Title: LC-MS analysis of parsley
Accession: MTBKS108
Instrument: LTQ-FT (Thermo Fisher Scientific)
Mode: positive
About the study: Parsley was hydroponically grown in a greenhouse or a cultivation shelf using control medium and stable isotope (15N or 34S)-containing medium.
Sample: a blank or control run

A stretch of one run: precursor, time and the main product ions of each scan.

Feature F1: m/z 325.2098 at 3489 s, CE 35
212.1254 40
213.0559 28
268.1708 860
269.2368 999
297.2287 11
307.2271 121

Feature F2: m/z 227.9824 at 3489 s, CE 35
114.0423 15
172.1608 21
175.1457 16
186.8428 999
199.2278 32
200.0413 17
207.1388 32
209.9013 134
211.1085 21
216.0470 20

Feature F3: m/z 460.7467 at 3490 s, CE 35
310.3574 251
347.3921 247
388.7578 200
401.8443 187
415.0954 187
419.2057 999
420.1620 271
440.1189 180
442.2193 638
443.3577 807

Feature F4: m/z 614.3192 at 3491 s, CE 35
496.1575 63
501.3751 119
516.0958 117
542.1348 94
566.5804 157
568.4088 86
596.0439 999
597.0742 171
604.5229 96
605.3878 90

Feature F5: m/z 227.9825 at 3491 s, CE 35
95.0393 19
115.8691 14
175.0854 12
184.9586 18
186.9612 999
192.1628 15
200.1472 26
207.2179 26
210.2400 52
218.8333 14

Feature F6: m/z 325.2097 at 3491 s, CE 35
212.1787 31
213.2329 49
268.1271 695
269.1759 999
279.1977 10
283.8179 13
307.2564 126

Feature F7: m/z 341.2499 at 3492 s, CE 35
109.0128 36
147.0964 21
203.0017 14
245.2048 19
279.1643 20
283.2593 28
299.2922 18
305.3134 41
323.2767 999
331.7869 14

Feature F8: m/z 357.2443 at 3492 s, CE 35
203.2165 25
229.1937 25
283.1731 29
314.2186 39
315.9177 144
321.3180 93
333.3926 34
336.1766 22
339.2802 999
340.2009 39

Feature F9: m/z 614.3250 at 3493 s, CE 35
265.1076 402
509.4482 396
518.0176 268
571.1245 425
572.8141 502
589.7193 379
592.6684 426
596.0722 999
597.0607 381
604.6592 347

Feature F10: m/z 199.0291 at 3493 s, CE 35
69.0105 123
81.0347 123
83.0358 231
92.9444 119
95.0328 120
96.9411 266
106.9833 115
111.0204 125
121.0552 125
157.9910 999

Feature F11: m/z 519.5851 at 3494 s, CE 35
326.1473 83
472.8235 83
476.8541 174
491.3369 142
500.8986 231
501.5882 999
503.1807 74
510.7713 229
511.4489 103
516.9630 160

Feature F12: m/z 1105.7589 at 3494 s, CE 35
513.3937 122
976.0112 42
982.3159 113
1011.3389 43
1069.8417 999
1086.5757 70
1087.5400 135

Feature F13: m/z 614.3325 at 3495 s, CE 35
356.2588 175
439.0709 195
516.4956 171
557.1714 143
568.5722 339
572.2869 132
586.6042 413
595.8990 999
597.3970 384
598.7212 168

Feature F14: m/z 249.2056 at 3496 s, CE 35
100.8751 63
114.8821 416
117.0300 136
135.1461 32
172.9954 999
175.1693 94
190.9167 53
193.1299 64
208.1293 44
231.0475 144

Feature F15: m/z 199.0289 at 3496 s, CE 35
69.0212 180
80.9965 148
82.9969 274
95.0598 122
97.0628 298
100.0125 128
106.9842 215
111.0634 133
121.0639 179
157.9636 999

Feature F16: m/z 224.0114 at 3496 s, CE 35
152.0820 37
153.0771 87
165.1219 35
179.1314 26
182.8388 999
187.1615 34
200.7825 103
205.1398 39
207.0919 233
208.0877 145

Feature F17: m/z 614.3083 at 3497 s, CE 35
252.2553 243
444.1196 370
477.3438 310
555.4891 195
568.3645 367
570.3290 303
578.8649 204
595.4815 749
596.4240 999
601.9548 257

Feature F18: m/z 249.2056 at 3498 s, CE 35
100.9296 60
115.0022 269
116.9856 135
133.0963 46
173.0241 999
174.9792 155
191.1594 42
207.1640 43
208.0284 59
231.0226 121

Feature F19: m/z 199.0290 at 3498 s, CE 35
69.0359 159
81.0660 140
83.0054 236
94.9730 206
97.1001 265
100.0562 91
107.0144 131
111.1305 127
121.0553 187
157.8734 999

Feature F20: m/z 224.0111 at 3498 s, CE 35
152.0567 22
153.1480 54
181.1130 26
182.9741 999
200.8206 62
205.0656 42
206.0929 27
207.0818 228
208.1025 178
209.1119 22

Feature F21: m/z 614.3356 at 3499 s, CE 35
335.3802 394
377.4194 562
522.8548 411
532.9376 601
567.3470 617
568.0472 300
576.1202 358
579.9667 324
596.1932 820
597.0583 999

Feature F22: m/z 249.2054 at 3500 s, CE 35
100.9204 53
114.9366 279
116.9877 103
173.0462 999
175.0822 58
190.9659 39
193.1099 36
207.0465 40
207.9374 46
231.0924 218

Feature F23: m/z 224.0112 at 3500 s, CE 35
152.1183 52
153.0610 34
182.8747 999
196.0478 46
200.8081 37
205.2176 49
206.0777 36
207.0963 208
208.0455 176
210.2298 36

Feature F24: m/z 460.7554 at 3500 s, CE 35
310.1962 327
414.3101 530
415.2459 124
419.1106 824
430.1454 124
432.7774 151
442.3178 999
443.2305 707
448.0810 119
449.7068 137

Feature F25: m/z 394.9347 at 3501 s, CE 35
337.2707 111
339.1432 98
349.3049 180
352.3157 67
353.3832 150
357.3653 56
366.3610 59
376.2811 328
377.2875 999
378.9589 78

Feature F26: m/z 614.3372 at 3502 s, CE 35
427.9705 340
540.8425 386
546.6909 409
555.0447 331
561.0733 456
567.8428 521
568.9584 400
583.3232 461
595.9028 999
596.9772 542

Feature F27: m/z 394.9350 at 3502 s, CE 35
311.0904 57
335.2043 99
337.3711 80
340.8634 70
343.1495 60
349.3472 85
352.9168 70
354.0057 102
377.3190 999
382.2192 71

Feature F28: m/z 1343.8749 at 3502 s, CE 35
1261.1523 999

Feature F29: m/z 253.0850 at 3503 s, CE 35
136.9010 132
151.0438 735
195.1347 142
207.1569 295
210.9766 262
212.0392 131
217.1549 286
225.1781 365
234.2871 128
235.1693 999

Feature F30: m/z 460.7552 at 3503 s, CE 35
191.2436 331
195.1339 220
310.2458 287
393.4766 241
414.2888 984
419.0905 965
438.0099 355
439.8318 228
442.3798 999
443.2612 914

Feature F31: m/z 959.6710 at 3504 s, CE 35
858.4996 582
870.6092 260
879.9168 517
915.0746 356
923.0103 389
924.5642 399
933.1396 265
940.7806 620
941.9241 929
945.9487 999

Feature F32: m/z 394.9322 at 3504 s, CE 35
247.2489 70
331.2770 42
339.2380 57
342.1900 56
349.2064 96
350.9693 90
358.1573 69
359.2838 102
376.3007 317
377.4091 999

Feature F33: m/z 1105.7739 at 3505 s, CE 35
813.1993 943
839.2466 999
1067.5854 446

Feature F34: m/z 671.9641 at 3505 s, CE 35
323.0361 323
391.3958 373
513.0233 249
558.0740 221
567.4348 999
625.5746 285
629.8441 257
635.7183 238
653.0567 447
654.0301 268

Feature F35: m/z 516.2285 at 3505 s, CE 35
199.1119 252
350.2463 215
433.0117 413
471.4683 429
474.8695 226
481.2186 267
481.9501 322
497.4514 388
498.3745 999
499.3076 869

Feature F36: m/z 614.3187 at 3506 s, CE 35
523.9019 176
567.5667 165
569.4078 245
572.9879 167
578.7972 137
590.3129 198
595.8928 999
596.7432 464
601.9854 348
611.5976 152

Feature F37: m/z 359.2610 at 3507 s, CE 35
159.0276 19
183.9985 24
251.2573 72
254.7347 35
296.2988 22
312.9889 77
318.1992 39
330.9950 51
335.7130 22
341.3658 999

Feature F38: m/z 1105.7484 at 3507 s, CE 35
1087.4612 358
1094.7036 999

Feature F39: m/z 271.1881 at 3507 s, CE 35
94.9949 36
147.0424 76
171.0862 38
211.0273 54
215.1313 35
225.2123 48
228.9634 59
229.8321 35
239.2000 75
253.2324 999

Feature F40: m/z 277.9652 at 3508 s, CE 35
230.8249 112
233.2527 91
235.1696 999
236.1363 379
236.9941 804
241.1671 72
249.9974 121
254.7997 69
259.1027 402
260.2740 373

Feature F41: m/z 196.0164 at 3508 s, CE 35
133.0103 38
138.0677 944
139.0238 195
148.9800 38
151.9148 85
154.9145 999
167.7964 42
177.1728 58
178.0256 86
184.1752 206

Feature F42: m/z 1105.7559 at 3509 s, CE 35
980.1573 732
1024.8544 577
1040.5824 419
1047.6211 602
1088.0939 999

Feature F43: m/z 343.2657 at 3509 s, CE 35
123.1281 12
144.9302 14
247.0624 15
296.3411 16
297.3316 12
301.9043 47
307.2184 31
325.3088 999
326.1539 27

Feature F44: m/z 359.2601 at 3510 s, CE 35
135.1494 35
271.2179 18
276.1960 24
295.3424 15
298.2709 27
312.7215 52
314.9352 60
323.2844 146
340.4197 613
341.2766 999

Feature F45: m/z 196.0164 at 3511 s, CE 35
133.1186 52
138.0360 903
139.1185 153
150.9673 58
152.0808 98
154.9705 999
163.0665 53
177.2104 82
178.1523 106
179.1481 50

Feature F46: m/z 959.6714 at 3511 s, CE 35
703.3134 590
840.0291 185
887.7007 163
919.4789 464
922.8485 316
939.3718 247
941.8787 497
944.9318 206
945.7523 478
952.0605 999

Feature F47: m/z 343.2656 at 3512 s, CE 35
148.9283 13
247.2363 10
287.0944 11
297.2971 12
300.2677 11
307.3688 55
325.3638 999

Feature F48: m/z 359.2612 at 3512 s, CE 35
133.0490 27
245.0666 26
250.1748 32
254.9076 55
313.2940 47
318.0484 78
323.2431 298
340.4212 592
341.2686 999
342.2184 32

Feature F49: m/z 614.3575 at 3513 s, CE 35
265.3308 350
325.6591 298
549.1304 476
552.5923 449
577.3445 383
578.6132 999
581.6526 378
595.6351 744
597.4742 366
607.7802 271

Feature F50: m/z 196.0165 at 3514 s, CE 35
138.0061 999
139.0688 129
151.1804 37
152.0452 40
153.0067 37
154.8885 882
172.8968 30
177.0240 46
178.0822 95
184.2080 133

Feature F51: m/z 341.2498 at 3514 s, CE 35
121.1290 39
135.0243 56
146.9379 26
149.0661 51
161.1606 34
245.0500 23
295.1660 31
299.0958 35
299.8943 41
323.2299 999

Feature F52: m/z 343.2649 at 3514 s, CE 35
121.0943 10
286.0404 12
288.9067 10
299.1516 12
301.0852 11
301.9757 55
307.1434 52
314.3770 303
325.3080 999
326.3023 17

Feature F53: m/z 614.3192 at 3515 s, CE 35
360.3252 381
533.5353 587
542.2056 489
558.4511 664
568.0202 816
583.1410 430
586.3234 633
587.1450 458
590.7547 536
596.7076 999

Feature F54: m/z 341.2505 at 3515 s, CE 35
111.0701 19
120.9991 24
134.9744 45
160.9039 21
173.1014 20
231.1973 25
298.6943 22
299.8293 37
312.3652 36
323.2217 999

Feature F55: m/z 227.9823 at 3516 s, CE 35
87.8968 14
94.9113 13
140.1024 22
153.0591 14
186.9578 999
207.9715 26
210.1208 149
211.0756 20

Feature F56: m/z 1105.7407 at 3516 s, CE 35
973.5442 119
1042.3403 999
1052.5159 95

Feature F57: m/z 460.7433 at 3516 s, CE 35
309.3560 414
310.3431 659
396.2076 370
414.0907 474
415.0918 521
419.2004 999
436.6724 729
443.4176 620
446.4267 469
456.4694 979

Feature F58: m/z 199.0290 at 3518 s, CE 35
69.0729 127
81.0542 116
83.0609 209
93.0195 131
97.0456 256
106.9816 141
111.0668 117
121.1345 166
157.8919 999
181.0670 111

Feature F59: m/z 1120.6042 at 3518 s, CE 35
746.1951 395
879.1696 348
890.1060 255
950.0677 177
969.9978 275
986.6183 121
990.0618 999
1078.8573 586
1084.3375 672

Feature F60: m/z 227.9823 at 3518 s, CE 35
112.9622 11
153.9447 10
170.0374 22
184.1293 12
185.2027 19
186.9275 999
191.1453 19
210.1781 93

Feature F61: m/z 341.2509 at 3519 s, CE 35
121.0296 41
135.0947 47
149.1259 26
161.0704 29
247.2027 34
285.2645 29
295.1786 28
305.1617 75
322.7322 90
323.3533 999

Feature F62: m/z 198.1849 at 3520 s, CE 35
69.0404 361
81.0686 601
83.0457 999
92.9965 400
95.0531 534
97.0095 826
107.0117 392
121.0797 470
128.0065 298
156.9548 390

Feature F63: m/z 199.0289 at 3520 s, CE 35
69.0230 153
81.0431 129
82.9245 347
92.9976 142
97.0025 326
100.1093 138
107.0011 177
111.0719 150
121.0847 159
157.9614 999

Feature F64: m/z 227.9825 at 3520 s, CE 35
87.9753 10
156.0609 15
170.1893 25
186.9037 999
199.9473 19
210.1033 124
211.0482 15
216.0910 13
216.9660 14
219.0975 14

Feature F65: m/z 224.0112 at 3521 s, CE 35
152.0717 34
153.0867 42
180.0997 22
182.8664 999
196.0500 29
200.8467 67
205.1496 30
206.2147 46
207.0831 154
208.0264 154

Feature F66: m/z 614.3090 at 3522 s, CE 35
359.0401 395
558.5473 319
567.7382 355
568.9025 381
570.1172 339
574.9008 344
592.6273 433
595.5671 476
596.1876 999
602.8160 443

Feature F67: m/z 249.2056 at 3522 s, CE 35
101.0687 25
115.0306 178
117.1302 93
173.0199 999
174.9669 96
191.1601 33
193.1111 28
208.1705 22
221.0159 29
231.0654 143

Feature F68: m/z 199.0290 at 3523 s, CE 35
69.0763 132
81.0018 158
83.0796 263
93.0467 140
95.0953 144
96.9810 285
107.0633 129
111.0496 180
121.0169 166
157.9955 999

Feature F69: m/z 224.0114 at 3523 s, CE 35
127.0858 14
147.1341 16
149.0995 18
153.1684 36
182.8923 999
205.1228 39
206.2106 51
207.1354 193
208.0865 183
209.2569 20

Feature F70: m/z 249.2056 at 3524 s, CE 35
114.9792 236
117.0471 134
173.0446 999
174.9606 81
191.0903 31
193.1021 34
207.1495 47
208.1056 68
221.1208 42
231.2064 121

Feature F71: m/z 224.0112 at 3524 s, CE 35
148.9874 23
153.1581 47
182.8871 999
200.8276 77
205.1426 46
206.0975 55
207.1625 183
208.0826 195
209.1512 19
210.0694 66

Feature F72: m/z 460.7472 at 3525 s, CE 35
310.3846 237
397.3421 97
398.7165 192
401.8757 175
414.1474 297
415.4435 100
419.1277 999
436.1409 208
442.3384 741
443.1789 368

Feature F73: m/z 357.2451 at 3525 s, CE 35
202.2165 30
245.2969 33
263.0873 26
314.1197 32
315.8860 152
321.1078 89
328.4079 47
329.3184 24
339.4045 999
340.3844 30

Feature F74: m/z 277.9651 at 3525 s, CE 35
163.1456 91
215.2720 94
217.1488 126
231.2048 377
235.1086 999
236.2164 522
236.9977 877
249.9766 208
257.2365 256
260.2324 341

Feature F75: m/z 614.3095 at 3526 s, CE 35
399.3295 176
427.4962 157
477.8240 282
541.5300 255
557.3577 179
567.7816 188
593.8165 230
595.4165 267
596.4900 999
597.4370 297

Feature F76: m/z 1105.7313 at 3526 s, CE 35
1054.6296 999
1061.6487 633
1081.4213 545
1087.0240 306

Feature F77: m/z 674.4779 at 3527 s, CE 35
379.3597 449
487.2266 218
630.8455 250
646.0900 331
655.7067 666
656.8226 999
657.6363 438
662.5645 443
665.5387 307
674.4868 274

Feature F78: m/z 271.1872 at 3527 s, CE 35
146.9908 78
165.0564 54
171.0636 44
209.0470 58
211.0240 46
229.1567 154
230.0415 82
239.0757 58
253.1043 999
271.1888 58

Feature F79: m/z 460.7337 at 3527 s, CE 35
163.1631 90
322.3686 98
414.2088 261
419.0997 768
419.9097 97
442.0931 872
443.0358 999
443.8947 82
452.6728 140
453.7421 86

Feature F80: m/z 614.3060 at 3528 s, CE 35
429.4477 210
437.6805 287
459.2408 663
506.7650 341
516.5862 290
568.1159 450
577.9129 756
594.0703 629
595.3809 281
596.5034 999

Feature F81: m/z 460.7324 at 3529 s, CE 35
309.3238 165
355.4263 235
398.0784 165
414.1367 504
415.2420 475
419.1798 501
425.2808 199
440.8580 202
442.3256 488
443.2714 999

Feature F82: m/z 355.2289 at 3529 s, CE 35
261.1416 60
267.1577 40
295.2958 36
313.7803 389
319.3476 43
326.3817 999
327.3629 234
331.2917 36
331.9653 69
337.2451 914

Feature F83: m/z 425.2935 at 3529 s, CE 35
355.3160 129
363.8693 114
365.4046 190
367.1750 184
379.0585 191
383.7801 366
389.3652 273
404.9088 108
407.3651 999
408.3979 125

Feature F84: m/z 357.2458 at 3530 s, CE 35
148.9973 17
263.1048 34
295.6844 24
296.6762 25
307.3412 28
311.3035 45
316.1965 54
321.2868 112
339.3081 999
345.0849 14

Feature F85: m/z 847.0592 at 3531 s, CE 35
295.0171 543
575.0455 877
580.8853 795
662.9255 911
734.0770 636
793.5790 677
802.7890 999
820.2586 734
828.8946 948
829.8676 453

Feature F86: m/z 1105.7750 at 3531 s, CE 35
993.6260 999
1023.2539 226
1058.9731 225
1060.1257 537
1062.6748 341
1087.3593 460

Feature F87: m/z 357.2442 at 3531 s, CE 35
243.2499 21
245.2530 35
257.0669 21
263.3287 21
273.1331 23
310.7186 28
314.2871 28
315.7871 144
321.3693 109
339.3306 999

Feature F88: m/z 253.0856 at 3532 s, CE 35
151.0407 651
175.1249 190
176.9821 208
195.1288 242
197.2342 174
207.1880 193
212.0325 174
217.1995 196
225.0251 258
235.1326 999

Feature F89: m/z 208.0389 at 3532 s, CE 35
132.9313 21
134.1255 18
138.0481 99
146.0923 16
152.1272 99
161.9170 16
166.9562 999
184.9377 226
189.1631 17
190.1220 17

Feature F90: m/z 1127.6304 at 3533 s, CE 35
1109.6421 190
1118.6729 999

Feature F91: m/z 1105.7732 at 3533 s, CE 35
1043.5059 367
1088.4590 999
1097.0635 860

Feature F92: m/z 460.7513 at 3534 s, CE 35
178.0429 150
259.0854 121
310.3839 185
356.3827 129
415.0891 254
416.4882 152
419.1917 688
425.2940 128
442.3045 999
443.1714 538

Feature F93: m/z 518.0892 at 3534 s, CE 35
221.1922 165
288.3116 266
385.3795 187
397.3673 192
459.4382 322
485.0176 413
497.5361 298
499.5293 564
500.3287 911
501.1867 999

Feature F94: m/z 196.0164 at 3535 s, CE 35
89.0465 35
133.1297 50
138.0217 746
139.0832 140
152.0264 55
153.0496 27
154.8738 999
167.8652 27
177.0639 63
178.1537 99

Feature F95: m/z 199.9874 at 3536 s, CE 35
82.9760 13
84.0860 13
97.1322 14
98.0512 13
99.9956 15
158.9424 999
165.1859 14
181.0595 16
182.0694 27
183.1248 41

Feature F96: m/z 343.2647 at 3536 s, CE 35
211.1464 16
247.2576 18
255.1761 12
297.1552 19
301.1423 18
301.8784 18
307.2131 46
314.3765 257
315.3853 65
325.3239 999

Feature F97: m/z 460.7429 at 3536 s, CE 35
309.2433 205
310.2703 357
371.2818 175
414.1283 277
419.1798 999
425.4492 177
431.3554 347
442.0910 567
443.0250 833
451.8226 170

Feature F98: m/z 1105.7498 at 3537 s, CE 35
874.5375 420
1027.2208 811
1051.6606 999
1063.8785 712
1087.7300 547

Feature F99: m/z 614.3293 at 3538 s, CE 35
454.9448 114
479.3287 87
567.7364 152
568.6071 254
587.3112 230
591.5086 95
595.8246 408
596.7895 999
597.7034 177
599.2225 129

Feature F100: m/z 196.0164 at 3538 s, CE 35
88.9406 44
133.0223 90
137.9666 855
139.0013 98
151.1810 54
151.9399 97
154.9141 999
177.1042 60
178.1792 71
186.9724 61

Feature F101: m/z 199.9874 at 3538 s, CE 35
82.9272 17
85.1206 14
98.0858 17
107.9274 12
110.9456 20
158.9099 999
165.1850 18
180.9782 15
182.0744 42
183.1244 60

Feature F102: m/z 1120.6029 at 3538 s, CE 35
441.2403 594
715.2869 869
766.2579 846
990.4089 999
1084.5670 528
1089.4105 863
1102.4929 890
1103.1805 810
1116.6101 145

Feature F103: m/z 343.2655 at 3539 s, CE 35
109.1222 11
268.7263 12
299.2091 10
301.2568 13
302.0726 29
307.3237 45
325.3087 999

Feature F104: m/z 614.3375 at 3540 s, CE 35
223.2544 516
394.4705 388
505.9729 343
553.6851 381
569.2394 333
576.1647 380
593.7940 498
594.8461 330
596.0566 959
596.7346 999

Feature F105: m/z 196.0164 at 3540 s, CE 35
109.9377 51
133.0694 37
136.9936 47
138.0142 875
139.0677 116
151.9884 60
154.8946 999
170.0798 39
177.0009 46
178.1313 78

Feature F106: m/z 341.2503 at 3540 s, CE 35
135.1356 31
188.9932 25
213.1195 23
245.2489 20
247.2896 44
283.0567 25
295.2931 20
300.1861 23
312.3686 46
323.3507 999

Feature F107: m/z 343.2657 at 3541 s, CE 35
122.9506 209
163.0403 219
173.0623 213
197.0932 216
242.2946 211
249.2394 275
302.0615 201
307.3697 999
323.0576 325
330.1705 565

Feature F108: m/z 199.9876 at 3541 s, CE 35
98.0359 14
158.8751 999
165.1616 14
182.1060 25
183.0783 41

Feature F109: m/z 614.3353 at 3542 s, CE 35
455.9200 211
488.8869 142
499.8718 290
567.7325 416
572.8898 358
578.0121 287
595.3820 440
596.2277 999
597.2953 457
600.7261 141

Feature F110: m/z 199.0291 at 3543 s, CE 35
68.9514 181
81.0448 151
83.0362 318
92.9949 146
94.9853 180
96.9663 338
107.0102 179
111.0752 142
121.0077 166
157.9560 999

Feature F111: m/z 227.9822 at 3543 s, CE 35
116.1080 10
149.0001 19
172.2220 24
182.1783 26
184.1301 20
186.9677 999
197.1803 11
197.9720 11
207.0626 76
210.1924 49

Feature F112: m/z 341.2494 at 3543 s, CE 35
121.0414 37
135.0864 30
149.1874 27
217.2410 31
247.2655 36
295.2645 22
305.3425 32
312.3223 95
313.3503 37
323.3243 999

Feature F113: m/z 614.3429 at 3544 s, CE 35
405.4149 269
464.3980 364
509.4230 280
547.4566 487
553.8945 274
568.0144 650
582.1895 386
590.5465 322
596.4756 999
597.3192 247

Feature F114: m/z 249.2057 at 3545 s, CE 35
100.9281 46
114.9284 299
117.0546 114
173.0213 999
174.8915 107
193.1683 40
203.0749 39
208.0570 78
226.0245 56
230.9888 140

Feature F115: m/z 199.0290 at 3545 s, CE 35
68.9381 148
80.9633 180
83.0215 348
92.9609 132
95.0478 151
97.0538 275
107.0132 147
111.0938 115
121.0577 178
157.9265 999

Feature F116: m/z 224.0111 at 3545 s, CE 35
153.0758 70
165.0293 32
182.8261 999
196.1673 30
200.9637 77
205.0787 54
205.9885 30
207.0545 184
208.1410 184
208.9890 40

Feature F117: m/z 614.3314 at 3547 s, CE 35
220.9515 293
482.2547 216
493.1455 371
567.9984 651
569.0576 386
578.3510 237
583.8881 294
590.9335 250
596.2344 999
597.1521 234

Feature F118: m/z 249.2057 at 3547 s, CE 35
100.9737 84
114.9566 246
117.0863 128
135.1119 26
172.9445 999
174.9976 101
190.9473 24
193.0098 38
203.0192 33
208.0584 82
